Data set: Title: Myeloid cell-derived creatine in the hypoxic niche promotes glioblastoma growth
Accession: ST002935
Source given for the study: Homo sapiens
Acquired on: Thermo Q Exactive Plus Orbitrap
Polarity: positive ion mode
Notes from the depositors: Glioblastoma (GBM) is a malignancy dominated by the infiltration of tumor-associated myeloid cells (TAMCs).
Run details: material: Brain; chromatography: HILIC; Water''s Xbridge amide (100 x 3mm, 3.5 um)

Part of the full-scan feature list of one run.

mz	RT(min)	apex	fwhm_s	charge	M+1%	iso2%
273.1444	5.37	8.7e4	53	-	-	-
233.0953	5.37	8.5e4	24	-	-	-
329.1493	5.37	8.2e4	43	-	-	-
261.0735	5.37	7.1e4	61	-	-	-
429.3794	5.37	6.9e4	27	-	-	-
606.2953	5.40	1.8e6	10	1	31	-
63.1480	5.40	6.1e5	10	-	-	-
590.3213	5.40	4.9e5	10	1	34	-
301.1866	5.40	3.9e5	41	1	14	-
265.1910	5.40	2.3e5	12	-	-	-
470.3839	5.40	2.3e5	10	-	-	-
271.2742	5.40	2.2e5	20	-	-	-
368.2790	5.40	2.0e5	12	-	-	-
151.0614	5.40	2.0e5	26	-	-	-
351.1578	5.40	1.9e5	35	-	-	-
63.2595	5.40	1.6e5	8	-	-	-
266.1960	5.40	1.5e5	39	-	-	-
232.1694	5.40	1.1e5	18	-	-	-
183.0764	5.40	1.0e5	24	-	-	-
286.1759	5.40	9.8e4	29	-	-	-
451.2800	5.40	8.0e4	37	-	-	-
544.3399	5.44	1.4e6	12	1	34	-
464.3132	5.44	9.6e5	12	1	28	-
626.3918	5.44	6.5e5	10	1	41	-
562.3265	5.44	5.3e5	8	1	26	-
546.3535	5.44	3.6e5	8	-	-	-
63.1471	5.44	2.6e5	10	-	-	-
582.2948	5.44	2.2e5	12	-	-	-
582.4231	5.44	1.6e5	12	-	-	-
222.1236	5.44	1.3e5	61	-	-	-
303.2388	5.44	1.2e5	24	-	-	-
453.2957	5.44	1.2e5	24	-	-	-
286.2487	5.44	1.2e5	76	-	-	-
288.2279	5.44	1.2e5	35	-	-	-
161.1284	5.44	1.2e5	37	-	-	-
230.2478	5.44	1.1e5	61	-	-	-
227.1543	5.44	1.1e5	22	-	-	-
409.1983	5.44	9.4e4	31	-	-	-
594.4933	5.44	7.3e4	16	-	-	-
63.2586	5.44	7.0e4	8	-	-	-
198.1489	5.44	6.6e4	33	-	-	-
175.1190	5.44	6.6e4	28	-	-	-
438.2976	5.47	2.1e6	12	1	23	-
130.1590	5.47	1.5e6	14	1	8	-
522.3557	5.47	7.8e5	12	1	26	-
246.2063	5.47	6.8e5	37	-	-	-
462.2977	5.47	4.3e5	10	-	-	-
180.1576	5.47	2.9e5	18	-	-	-
468.3684	5.47	2.4e5	8	-	-	-
298.2009	5.47	2.2e5	39	-	-	-
476.2534	5.47	2.0e5	8	-	-	-
184.0968	5.47	1.7e5	31	-	-	-
510.3552	5.47	1.2e5	8	-	-	-
182.1903	5.47	1.2e5	88	-	-	-
251.0778	5.47	1.1e5	29	-	-	-
124.0393	5.47	1.0e5	88	-	-	-
433.1984	5.47	8.5e4	41	-	-	-
221.1648	5.47	8.2e4	53	-	-	-
618.3389	5.47	6.8e4	20	-	-	-
264.2322	5.47	6.0e4	65	-	-	-
375.0981	5.47	5.0e4	31	-	-	-
528.3077	5.50	8.9e5	6	1	38	-
155.1178	5.50	3.7e5	35	-	-	-
508.3763	5.50	3.4e5	10	-	-	-
444.3690	5.50	1.4e5	8	-	-	-
451.2092	5.50	8.7e4	18	-	-	-
402.3072	5.50	8.4e4	33	-	-	-
627.3420	5.50	6.1e4	12	-	-	-
520.3397	5.54	1.5e6	12	1	30	-
442.3526	5.54	1.5e6	10	1	25	-
253.1910	5.54	1.5e6	20	1	17	-
534.2959	5.54	5.8e5	8	1	35	-
153.1021	5.54	4.8e5	39	-	-	-
554.3924	5.54	2.0e5	8	-	-	-
518.3221	5.54	1.8e5	8	-	-	-
558.2951	5.54	1.6e5	10	-	-	-
602.2036	5.54	1.5e5	8	-	-	-
190.1590	5.54	1.2e5	14	-	-	-
303.1200	5.54	1.1e5	22	-	-	-
711.2884	5.54	1.0e5	10	-	-	-
402.0978	5.54	8.2e4	20	-	-	-
188.0141	5.54	6.5e4	20	-	-	-
179.1542	5.57	2.0e6	20	-	-	-
482.3241	5.57	1.7e6	10	1	24	-
564.2482	5.57	1.4e6	10	1	33	-
440.3368	5.57	1.4e6	8	1	26	-
502.2929	5.57	1.0e6	10	1	32	-
482.3602	5.57	9.8e5	10	1	31	-
252.1497	5.57	4.2e5	14	-	-	-
548.2749	5.57	3.2e5	10	1	25	-
184.1080	5.57	1.2e5	49	-	-	-
234.9171	5.57	1.1e5	22	-	-	-
388.2917	5.57	1.0e5	12	-	-	-
375.2023	5.57	1.0e5	26	-	-	-
520.2797	5.57	9.3e4	10	-	-	-
285.1442	5.57	9.3e4	82	-	-	-
413.2531	5.57	9.3e4	16	-	-	-
449.1937	5.57	8.3e4	53	-	-	-
280.0346	5.57	7.1e4	18	-	-	-
266.1504	5.57	6.8e4	29	-	-	-
354.2364	5.57	6.3e4	25	-	-	-
416.3368	5.60	1.7e6	8	1	21	-
245.1859	5.60	1.3e6	49	1	15	-
375.1296	5.60	4.8e5	33	-	-	-
480.3087	5.60	4.7e5	8	1	25	-
204.0866	5.60	2.4e5	39	-	-	-
667.3209	5.60	1.9e5	18	-	-	-
273.0903	5.60	1.7e5	41	-	-	-
86.0600	5.60	1.4e5	31	-	-	-
551.3118	5.60	1.3e5	14	-	-	-
218.9432	5.60	1.2e5	49	-	-	-
241.1182	5.60	9.4e4	104	-	-	-
428.2640	5.60	8.2e4	22	-	-	-
314.2071	5.60	8.0e4	41	-	-	-
166.0545	5.60	6.5e4	20	-	-	-
321.2129	5.60	6.3e4	12	-	-	-
478.2927	5.63	8.2e5	10	1	23	-
414.3213	5.63	3.7e5	10	1	33	-
658.3342	5.63	2.3e5	12	1	42	-
295.2014	5.63	1.8e5	31	-	-	-
317.1493	5.63	1.7e5	31	-	-	-
203.1390	5.63	8.3e4	47	-	-	-
222.1488	5.63	7.8e4	33	-	-	-
202.1073	5.63	6.6e4	86	-	-	-
454.2925	5.67	2.4e6	10	1	21	-
88.0757	5.67	7.4e5	29	-	-	-
310.2220	5.67	5.6e5	37	1	19	-
208.1543	5.67	4.0e5	37	-	-	-
265.1546	5.67	2.0e5	47	-	-	-
283.1650	5.67	1.8e5	47	-	-	-
492.2488	5.67	1.6e5	8	-	-	-
222.0428	5.67	1.1e5	24	-	-	-
200.1393	5.67	7.8e4	18	-	-	-
311.9701	5.67	7.7e4	14	-	-	-
61.0399	5.70	9.5e5	6	-	-	-
412.3054	5.70	2.9e5	10	-	-	-
208.1118	5.70	1.5e5	22	-	-	-
584.3334	5.70	1.4e5	14	-	-	-
313.2483	5.70	1.1e5	14	-	-	-
413.0849	5.70	9.5e4	22	-	-	-
238.1336	5.70	8.7e4	20	-	-	-
167.0815	5.73	3.0e5	63	-	-	-
141.0658	5.73	2.2e5	24	-	-	-
140.0705	5.73	9.9e4	45	-	-	-
200.1279	5.73	9.1e4	61	-	-	-
388.3052	5.76	9.0e5	10	1	22	-
654.3388	5.76	4.7e5	8	1	31	-
314.2323	5.76	1.2e5	14	-	-	-
376.1330	5.76	1.2e5	29	-	-	-
286.2123	5.76	9.8e4	33	-	-	-
72.0444	5.76	8.1e4	14	-	-	-
227.1138	5.76	8.0e4	14	-	-	-
124.0240	5.76	7.5e4	16	-	-	-
211.1188	5.80	4.1e5	29	-	-	-
252.1496	5.80	3.0e5	10	-	-	-
386.2897	5.80	2.7e5	10	-	-	-
154.0974	5.80	2.2e5	25	-	-	-
296.1756	5.80	1.5e5	22	-	-	-
271.1440	5.80	1.4e5	18	-	-	-
99.0552	5.80	1.1e5	31	-	-	-
173.0920	5.80	7.1e4	61	-	-	-
394.2329	5.80	7.0e4	25	-	-	-
432.2799	5.80	6.9e4	10	-	-	-
95.0603	5.83	1.4e6	72	-	-	-
167.0927	5.83	8.3e5	22	1	8	-
102.0662	5.83	7.5e5	20	-	-	-
197.1284	5.83	5.9e5	29	-	-	-
228.1594	5.83	5.0e5	41	1	17	-
200.1644	5.83	3.9e5	10	-	-	-
663.2894	5.83	3.6e5	16	1	23	23
409.3420	5.83	2.1e5	8	-	-	-
542.2873	5.83	1.9e5	14	-	-	-
125.1073	5.83	1.5e5	18	-	-	-
156.0655	5.83	1.3e5	25	-	-	-
268.2019	5.83	1.1e5	16	-	-	-
247.2097	5.83	9.2e4	43	-	-	-
228.1341	5.83	8.3e4	51	-	-	-
286.1758	5.83	8.2e4	18	-	-	-
156.0766	5.83	7.2e4	24	-	-	-
269.1074	5.83	6.7e4	35	-	-	-
285.1805	5.83	5.4e4	18	-	-	-
61.0399	5.86	2.2e6	18	-	-	-
141.1021	5.86	1.5e6	6	-	-	-
281.1858	5.86	9.5e5	20	1	17	-
285.1598	5.86	8.3e5	18	1	16	-
200.0342	5.86	7.1e5	20	-	-	-
211.1077	5.86	7.1e5	27	-	-	-
251.1754	5.86	6.2e5	29	1	14	-
204.1230	5.86	5.4e5	45	-	-	-
241.0605	5.86	3.0e5	24	-	-	-
240.1726	5.86	2.9e5	12	-	-	-
219.1128	5.86	2.0e5	35	-	-	-
524.2773	5.86	1.9e5	10	-	-	-
465.2605	5.86	1.2e5	45	-	-	-
333.2050	5.86	1.2e5	12	-	-	-
299.1599	5.86	1.1e5	61	-	-	-
226.1188	5.86	1.0e5	43	-	-	-
389.2531	5.86	1.0e5	47	-	-	-
188.1030	5.86	9.8e4	25	-	-	-
219.0400	5.86	9.4e4	12	-	-	-
315.1336	5.86	8.5e4	29	-	-	-
208.1076	5.86	7.9e4	14	-	-	-
291.1702	5.86	7.7e4	16	-	-	-
277.1181	5.86	7.7e4	55	-	-	-
272.1605	5.86	7.2e4	14	-	-	-
375.2159	5.86	6.8e4	16	-	-	-
184.0566	5.90	5.0e5	22	-	-	-
203.0624	5.90	2.3e5	20	-	-	-
639.2896	5.90	2.1e5	12	-	-	-
165.1023	5.90	1.3e5	16	-	-	-
235.1185	5.90	1.3e5	23	-	-	-
324.1704	5.90	1.0e5	37	-	-	-
112.0505	5.90	7.7e4	96	-	-	-
244.0889	5.90	7.3e4	14	-	-	-
484.1856	5.90	6.0e4	18	-	-	-
257.1647	5.93	1.2e6	27	1	17	-
360.2741	5.93	8.1e5	10	1	20	-
194.1540	5.93	7.3e5	8	-	-	-
199.1230	5.93	3.8e5	27	-	-	-
225.0831	5.93	2.1e5	20	-	-	-
202.1699	5.93	1.9e5	8	-	-	-
180.1131	5.93	1.4e5	18	-	-	-
393.2263	5.93	7.5e4	61	-	-	-
343.2121	5.93	6.6e4	12	-	-	-
224.0879	5.93	5.4e4	24	-	-	-
90.0549	5.96	2.3e6	33	-	-	-
134.0811	5.96	1.9e6	10	-	-	-
186.1124	5.96	1.3e6	31	-	-	-
223.1804	5.96	6.7e5	39	-	-	-
158.0924	5.96	6.2e5	22	-	-	-
151.1229	5.96	6.1e5	16	-	-	-
175.0866	5.96	4.6e5	16	-	-	-
310.2011	5.96	4.6e5	12	-	-	-
169.1335	5.96	1.7e5	18	-	-	-
155.1542	5.96	1.6e5	27	-	-	-
304.1654	5.96	1.1e5	51	-	-	-
304.1039	5.96	9.8e4	10	-	-	-
300.1706	5.96	7.5e4	25	-	-	-
266.1864	5.96	6.7e4	16	-	-	-
243.1492	5.99	1.3e6	10	1	17	-
173.0669	5.99	9.8e5	21	-	-	-
197.1107	5.99	7.2e5	10	-	-	-
251.2116	5.99	2.6e5	18	-	-	-
358.2584	5.99	2.4e5	12	-	-	-
217.1045	5.99	1.8e5	41	-	-	-
282.1598	5.99	1.6e5	23	-	-	-
262.2012	5.99	1.2e5	39	-	-	-
296.2097	5.99	1.1e5	16	-	-	-
266.1962	5.99	1.0e5	10	-	-	-
251.1386	5.99	9.4e4	12	-	-	-
269.1860	5.99	8.5e4	12	-	-	-
170.0923	6.03	2.0e6	21	1	8	-
192.1383	6.03	8.5e5	8	-	-	-
235.1236	6.03	3.4e5	8	-	-	-
643.3366	6.03	3.3e5	10	-	-	-
144.0807	6.03	2.2e5	10	-	-	-
190.1437	6.03	1.6e5	23	-	-	-
297.1377	6.03	1.2e5	16	-	-	-
333.1443	6.03	9.2e4	20	-	-	-
172.1526	6.03	9.1e4	20	-	-	-
267.1452	6.03	9.0e4	29	-	-	-
90.0550	6.06	2.3e6	16	-	-	-
196.1568	6.06	3.7e5	10	-	-	-
346.2332	6.06	3.1e5	35	-	-	-
526.3132	6.06	2.9e5	8	-	-	-
186.0761	6.06	2.2e5	25	-	-	-
335.2214	6.06	1.7e5	57	-	-	-
422.1949	6.06	1.6e5	20	-	-	-
222.0794	6.06	1.4e5	33	-	-	-
249.1233	6.06	1.4e5	18	-	-	-
160.1695	6.06	1.3e5	14	-	-	-
187.1158	6.06	1.2e5	35	-	-	-
178.1226	6.06	1.2e5	23	-	-	-
232.1543	6.06	1.1e5	14	-	-	-
409.1975	6.06	8.6e4	14	-	-	-
667.3196	6.06	7.7e4	12	-	-	-
312.1009	6.06	6.7e4	16	-	-	-
184.1809	6.06	6.5e4	21	-	-	-
143.0815	6.09	9.4e5	18	-	-	-
222.1124	6.09	9.0e5	29	1	13	-
198.0430	6.09	6.5e5	23	-	-	-
191.0485	6.09	5.6e5	25	-	-	-
227.1026	6.09	3.8e5	27	-	-	-
248.1314	6.09	3.5e5	39	-	-	-
86.0964	6.09	3.5e5	192	-	-	-
239.1389	6.09	3.3e5	10	-	-	-
208.1181	6.09	2.9e5	14	-	-	-
263.1425	6.09	2.6e5	33	-	-	-
406.2795	6.09	2.3e5	45	-	-	-
231.1200	6.09	2.3e5	18	-	-	-
142.0994	6.09	2.2e5	14	-	-	-
165.1135	6.09	1.9e5	39	-	-	-
134.0713	6.09	1.8e5	18	-	-	-
260.1967	6.09	1.8e5	23	-	-	-
229.1545	6.09	1.7e5	29	-	-	-
230.1497	6.09	1.3e5	18	-	-	-
196.1459	6.09	1.3e5	8	-	-	-
449.1929	6.09	1.1e5	16	-	-	-
152.0705	6.09	1.0e5	14	-	-	-
164.9350	6.09	8.8e4	20	-	-	-
240.1341	6.09	8.7e4	27	-	-	-
209.0921	6.09	8.3e4	41	-	-	-
284.1604	6.09	8.2e4	23	-	-	-
333.1918	6.09	8.0e4	16	-	-	-
283.1035	6.12	6.3e5	21	-	-	-
237.1597	6.12	4.9e5	10	-	-	-
211.0228	6.12	4.5e5	18	-	-	-
257.1861	6.12	2.9e5	10	-	-	-
190.1074	6.12	2.6e5	25	-	-	-
254.0693	6.12	2.0e5	20	-	-	-
217.1183	6.12	1.8e5	20	-	-	-
430.2795	6.12	1.7e5	53	-	-	-
235.9989	6.12	1.6e5	20	-	-	-
182.0925	6.12	1.3e5	27	-	-	-
160.1808	6.12	1.3e5	35	-	-	-
130.0611	6.12	1.2e5	20	-	-	-
231.0436	6.12	9.8e4	16	-	-	-
321.0593	6.16	1.4e6	20	1	13	8
158.1539	6.16	1.1e6	10	-	-	-
115.0866	6.16	8.4e5	18	-	-	-
193.1335	6.16	5.2e5	10	-	-	-
241.1370	6.16	2.8e5	10	-	-	-
168.1131	6.16	2.4e5	20	-	-	-
316.2227	6.16	2.3e5	29	-	-	-
191.0226	6.16	2.1e5	18	-	-	-
360.2014	6.16	1.9e5	23	-	-	-
427.2089	6.16	1.4e5	49	-	-	-
117.0546	6.16	1.4e5	23	-	-	-
168.1019	6.16	8.8e4	14	-	-	-
289.2236	6.16	6.9e4	10	-	-	-
148.1161	6.16	5.1e4	16	-	-	-
341.1565	6.19	2.5e6	20	1	15	-
187.1077	6.19	1.4e6	22	1	10	-
286.2012	6.19	7.0e5	18	1	16	-
275.1389	6.19	4.9e5	23	-	-	-
295.1650	6.19	4.0e5	27	-	-	-
204.0689	6.19	3.0e5	16	-	-	-
186.1852	6.19	2.9e5	16	-	-	-
218.1750	6.19	2.5e5	20	-	-	-
336.1915	6.19	2.4e5	47	-	-	-
335.1381	6.19	2.4e5	18	-	-	-
183.0951	6.19	1.9e5	10	-	-	-
229.0044	6.19	1.8e5	20	-	-	-
305.0856	6.19	1.8e5	16	-	-	-
366.2020	6.19	1.6e5	21	-	-	-
264.1230	6.19	1.2e5	57	-	-	-
360.2602	6.19	1.2e5	16	-	-	-
183.1491	6.19	1.2e5	8	-	-	-
154.0610	6.19	8.9e4	16	-	-	-
304.0614	6.19	7.4e4	14	-	-	-
331.0605	6.19	5.9e4	14	-	-	-
375.2026	6.19	5.6e4	16	-	-	-
64.0160	6.22	2.0e6	61	-	-	-
312.1705	6.22	2.0e6	10	1	22	-
332.2428	6.22	2.0e6	12	1	17	-
209.1648	6.22	1.7e6	8	1	12	-
105.0423	6.22	1.3e6	23	1	7	-
215.1025	6.22	1.2e6	20	1	9	-
277.0851	6.22	5.3e5	23	-	-	-
175.0451	6.22	4.1e5	20	-	-	-
232.0492	6.22	3.5e5	20	-	-	-
301.1546	6.22	3.1e5	10	-	-	-
216.0716	6.22	2.1e5	20	-	-	-
286.1031	6.22	2.0e5	20	-	-	-
284.1854	6.22	1.9e5	18	-	-	-
196.0639	6.22	1.8e5	21	-	-	-
444.2236	6.22	1.5e5	20	-	-	-
248.1636	6.22	1.4e5	47	-	-	-
110.0811	6.22	1.3e5	14	-	-	-
220.1080	6.22	1.3e5	20	-	-	-
274.1556	6.22	1.2e5	23	-	-	-
75.0569	6.22	1.1e5	12	-	-	-
261.1308	6.22	9.8e4	45	-	-	-
245.1495	6.22	9.8e4	14	-	-	-
234.1487	6.22	9.5e4	23	-	-	-
158.1652	6.22	6.4e4	12	-	-	-
263.0960	6.25	2.5e6	14	1	13	5
195.1128	6.25	1.9e6	8	-	-	-
136.0618	6.25	1.7e6	20	1	6	-
302.2071	6.25	1.4e6	29	1	17	-
260.1856	6.25	6.6e5	22	1	16	-
215.1178	6.25	6.2e5	10	-	-	-
212.1029	6.25	5.5e5	23	-	-	-
330.2273	6.25	5.4e5	23	-	-	-
123.0916	6.25	3.2e5	18	-	-	-
227.1212	6.25	2.6e5	8	-	-	-
315.0409	6.25	2.2e5	18	-	-	-
340.1631	6.25	2.1e5	27	-	-	-
324.0590	6.25	2.0e5	20	-	-	-
142.1591	6.25	1.8e5	8	-	-	-
116.1070	6.25	1.6e5	37	-	-	-
277.0617	6.25	1.6e5	21	-	-	-
318.2272	6.25	1.5e5	31	-	-	-
387.2597	6.25	1.2e5	20	-	-	-
324.1580	6.25	1.1e5	21	-	-	-
354.1793	6.25	1.0e5	18	-	-	-
296.1966	6.25	1.0e5	45	-	-	-
324.1897	6.25	8.7e4	18	-	-	-
254.1021	6.25	7.0e4	16	-	-	-
202.1437	6.29	1.0e6	10	-	-	-
